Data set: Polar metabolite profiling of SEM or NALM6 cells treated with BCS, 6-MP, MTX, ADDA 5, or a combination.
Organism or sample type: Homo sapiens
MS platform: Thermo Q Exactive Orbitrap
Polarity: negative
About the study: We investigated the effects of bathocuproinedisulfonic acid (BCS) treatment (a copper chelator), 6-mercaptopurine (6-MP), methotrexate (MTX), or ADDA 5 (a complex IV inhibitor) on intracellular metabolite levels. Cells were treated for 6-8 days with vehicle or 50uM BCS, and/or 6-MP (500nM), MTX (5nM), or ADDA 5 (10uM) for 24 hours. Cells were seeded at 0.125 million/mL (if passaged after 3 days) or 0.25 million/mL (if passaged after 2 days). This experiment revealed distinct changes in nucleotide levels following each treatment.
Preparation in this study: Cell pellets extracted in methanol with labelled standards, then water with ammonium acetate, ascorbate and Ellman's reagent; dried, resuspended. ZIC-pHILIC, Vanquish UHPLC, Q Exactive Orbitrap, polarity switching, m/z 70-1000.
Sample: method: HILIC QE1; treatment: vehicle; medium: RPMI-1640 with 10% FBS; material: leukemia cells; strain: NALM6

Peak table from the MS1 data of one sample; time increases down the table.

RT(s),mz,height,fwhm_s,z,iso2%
441,168.013,8.3e5,27,-,-
441,275.014,7.7e5,3,-,-
441,135.057,7.6e5,10,-,-
441,171.030,7.5e5,6,-,-
441,140.983,6.7e5,16,-,-
441,200.998,5.4e5,26,-,-
441,88.041,5.3e5,8,-,-
441,113.025,5.2e5,8,-,-
441,172.025,5.2e5,8,-,-
442,144.002,4.9e5,8,-,-
444,144.968,1.2e6,6,-,-
444,202.973,1.1e6,13,-,-
444,98.967,1.0e6,10,-,-
444,98.025,7.2e5,10,-,-
444,322.981,5.8e5,4,-,-
445,363.038,6.3e6,11,1,-
446,362.042,1.5e6,16,-,-
451,96.970,4.2e6,16,-,-
451,320.063,4.2e6,3,-,-
451,345.028,2.9e6,15,1,-
451,305.015,2.5e6,3,1,-
451,182.988,2.5e6,6,-,-
451,208.986,2.3e6,16,-,-
451,249.062,2.0e6,4,-,-
451,299.022,1.8e6,8,1,-
451,379.033,1.6e6,11,1,-
451,316.068,1.3e6,3,-,-
451,309.047,1.3e6,3,-,-
451,390.037,1.2e6,12,-,-
451,178.975,9.1e5,6,-,-
451,184.025,8.7e5,5,-,-
451,210.983,8.1e5,15,-,-
451,315.017,7.1e5,3,1,-
451,185.004,6.6e5,10,-,-
451,222.992,6.3e5,5,-,-
451,330.047,6.0e5,4,-,-
451,367.033,4.9e5,4,-,-
451,409.044,4.6e5,12,-,-
452,344.031,6.2e5,15,-,-
454,73.017,1.8e6,5,-,-
455,76.988,1.3e6,6,-,-
455,174.017,1.1e6,10,-,-
455,84.009,5.5e5,10,-,-
457,391.033,2.9e6,13,1,3
463,311.063,7.2e6,4,1,-
463,182.988,5.8e6,6,-,-
463,214.997,4.3e6,6,-,-
463,71.014,2.8e6,8,-,-
463,383.048,2.6e6,14,-,-
463,85.030,2.5e6,6,-,-
463,118.051,1.6e6,16,-,-
463,209.031,1.3e6,6,-,-
463,216.994,1.3e6,6,-,-
463,341.975,1.2e6,4,-,-
463,309.047,1.1e6,3,-,-
463,92.928,1.1e6,6,-,-
463,196.986,1.1e6,6,-,-
463,94.925,8.9e5,6,-,-
463,123.062,8.3e5,6,-,-
463,164.028,4.7e5,6,-,-
465,242.080,6.4e6,11,1,-
465,306.986,5.3e6,5,-,-
465,145.022,2.2e6,6,-,-
465,145.024,1.9e6,6,-,-
465,215.033,1.6e6,6,-,-
465,231.051,1.5e6,8,1,-
465,145.003,1.2e6,5,-,-
465,112.988,1.0e6,6,-,-
465,106.996,8.0e5,5,-,-
466,286.003,5.6e5,13,-,-
467,292.073,4.7e6,13,-,-
467,231.062,3.6e6,8,1,-
467,396.960,2.5e6,5,-,-
467,294.070,1.5e6,12,1,-
467,152.996,1.0e6,22,-,-
467,357.068,8.1e5,9,-,-
467,391.089,5.9e5,7,-,-
467,371.046,5.8e5,14,1,-
467,318.052,4.7e5,8,-,-
470,366.057,3.1e6,7,1,-
470,233.067,2.4e6,7,1,-
470,484.020,1.7e6,7,1,-
470,319.048,1.7e6,7,-,-
470,222.999,1.6e6,7,-,-
470,366.971,1.5e6,10,-,-
470,323.063,1.5e6,12,1,-
470,305.052,1.5e6,10,-,-
470,422.144,1.3e6,9,1,-
470,185.004,1.3e6,19,-,-
470,364.992,1.3e6,10,-,-
470,277.057,1.3e6,14,-,-
470,506.982,1.1e6,12,1,-
470,235.046,1.1e6,10,-,-
470,291.084,9.2e5,10,-,-
470,83.025,8.8e5,16,-,-
470,349.998,8.7e5,7,-,-
470,409.100,8.6e5,10,-,-
470,273.073,8.5e5,12,-,-
470,362.994,6.7e5,7,-,-
470,295.067,6.6e5,7,-,-
